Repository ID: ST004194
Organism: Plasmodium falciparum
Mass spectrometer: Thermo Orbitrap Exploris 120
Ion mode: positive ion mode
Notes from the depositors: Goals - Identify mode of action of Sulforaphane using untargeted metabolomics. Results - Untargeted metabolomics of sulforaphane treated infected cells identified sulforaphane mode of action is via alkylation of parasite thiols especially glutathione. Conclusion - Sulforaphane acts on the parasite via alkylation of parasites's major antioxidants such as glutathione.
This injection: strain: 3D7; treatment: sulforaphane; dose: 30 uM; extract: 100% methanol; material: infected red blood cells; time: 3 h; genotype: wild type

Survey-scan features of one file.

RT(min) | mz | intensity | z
7.42 | 241.155 | 1.4e7 | 1
7.42 | 75.502 | 3.3e6 | -
7.50 | 229.155 | 9.9e6 | 1
7.50 | 343.198 | 5.0e6 | 1
7.50 | 349.265 | 3.4e6 | 1
7.55 | 549.748 | 3.3e6 | 2
7.64 | 75.502 | 3.7e6 | -
7.65 | 213.098 | 4.6e6 | -
7.73 | 655.297 | 6.3e6 | 1
7.76 | 417.198 | 2.2e7 | 1
7.76 | 166.087 | 1.3e7 | -
7.83 | 120.081 | 4.0e6 | 1
7.83 | 276.101 | 3.3e6 | 1
7.85 | 166.086 | 2.4e7 | 1
7.85 | 404.185 | 1.6e7 | 1
7.85 | 262.165 | 5.1e6 | 1
7.85 | 239.098 | 2.9e6 | -
7.91 | 137.046 | 3.5e7 | -
7.99 | 440.251 | 4.7e6 | -
8.00 | 137.046 | 8.3e7 | 1
8.08 | 144.102 | 7.2e6 | 1
8.11 | 737.286 | 3.0e6 | -
8.14 | 144.102 | 7.8e6 | 1
8.21 | 204.123 | 4.3e7 | 1
8.24 | 480.204 | 7.5e6 | -
8.26 | 239.098 | 1.3e7 | -
8.26 | 86.096 | 8.7e6 | 1
8.26 | 202.078 | 7.2e6 | -
8.27 | 132.102 | 3.6e7 | 1
8.27 | 239.095 | 9.0e6 | -
8.29 | 370.201 | 2.8e7 | 1
8.31 | 239.106 | 1.9e9 | 1
8.31 | 477.205 | 5.4e8 | 1
8.32 | 715.304 | 7.9e7 | 1
8.32 | 953.403 | 2.1e7 | 1
8.32 | 834.353 | 5.9e6 | 1
8.32 | 79.479 | 3.7e6 | -
8.35 | 239.112 | 1.4e7 | 1
8.35 | 953.904 | 5.7e6 | 2
8.35 | 477.223 | 3.5e6 | -
8.37 | 240.109 | 1.5e8 | -
8.37 | 239.098 | 1.6e7 | -
8.37 | 239.118 | 4.1e6 | -
8.37 | 834.854 | 3.8e6 | 2
8.37 | 477.182 | 3.6e6 | -
8.40 | 239.100 | 1.1e7 | -
8.40 | 240.103 | 6.3e6 | -
8.40 | 477.187 | 3.0e6 | -
8.43 | 284.164 | 3.9e6 | 1
8.44 | 118.086 | 2.7e7 | -
8.49 | 118.086 | 5.1e7 | -
8.49 | 261.145 | 4.3e6 | -
8.52 | 450.194 | 2.0e7 | 1
8.56 | 118.086 | 1.5e8 | 1
8.56 | 132.102 | 5.3e7 | -
8.59 | 86.096 | 1.9e7 | 1
8.59 | 178.035 | 1.3e7 | -
8.59 | 75.502 | 3.5e6 | -
8.61 | 118.086 | 1.5e8 | 1
8.61 | 187.108 | 4.9e6 | -
8.62 | 384.188 | 8.5e6 | 1
8.62 | 133.105 | 4.7e6 | 1
8.67 | 132.102 | 7.2e7 | -
8.67 | 86.096 | 2.1e7 | -
8.82 | 212.095 | 9.9e7 | -
8.82 | 178.035 | 1.6e7 | -
8.82 | 188.128 | 5.6e6 | -
8.84 | 171.113 | 3.2e6 | -
8.84 | 90.091 | 3.0e6 | -
8.88 | 188.128 | 6.3e6 | 1
8.88 | 114.037 | 3.0e6 | -
8.91 | 150.058 | 1.7e7 | 1
8.91 | 75.502 | 3.2e6 | -
8.97 | 187.108 | 6.5e7 | 1
9.07 | 485.142 | 3.1e6 | -
9.10 | 485.119 | 4.5e8 | 1
9.10 | 217.118 | 3.6e7 | 1
9.10 | 178.035 | 1.7e7 | -
9.10 | 205.097 | 7.4e6 | 1
9.10 | 188.071 | 7.3e6 | -
9.11 | 475.326 | 4.5e6 | 1
9.13 | 969.232 | 5.0e6 | -
9.13 | 696.207 | 3.9e6 | -
9.20 | 198.124 | 3.1e6 | 1
9.29 | 160.097 | 3.4e6 | 1
9.29 | 75.502 | 3.2e6 | -
9.31 | 104.071 | 3.5e6 | -
9.32 | 227.114 | 3.1e6 | 1
9.39 | 130.086 | 3.1e7 | -
9.43 | 130.086 | 4.2e7 | 1
9.43 | 213.098 | 1.7e7 | 1
9.45 | 227.175 | 4.6e7 | -
9.45 | 278.123 | 5.1e6 | -
9.45 | 203.139 | 4.4e6 | 1
9.45 | 341.174 | 4.3e6 | 1
9.46 | 130.086 | 5.1e7 | 1
9.46 | 90.091 | 3.3e6 | 1
9.48 | 118.086 | 1.9e7 | -
9.48 | 118.123 | 3.7e6 | -
9.57 | 75.502 | 3.1e6 | -
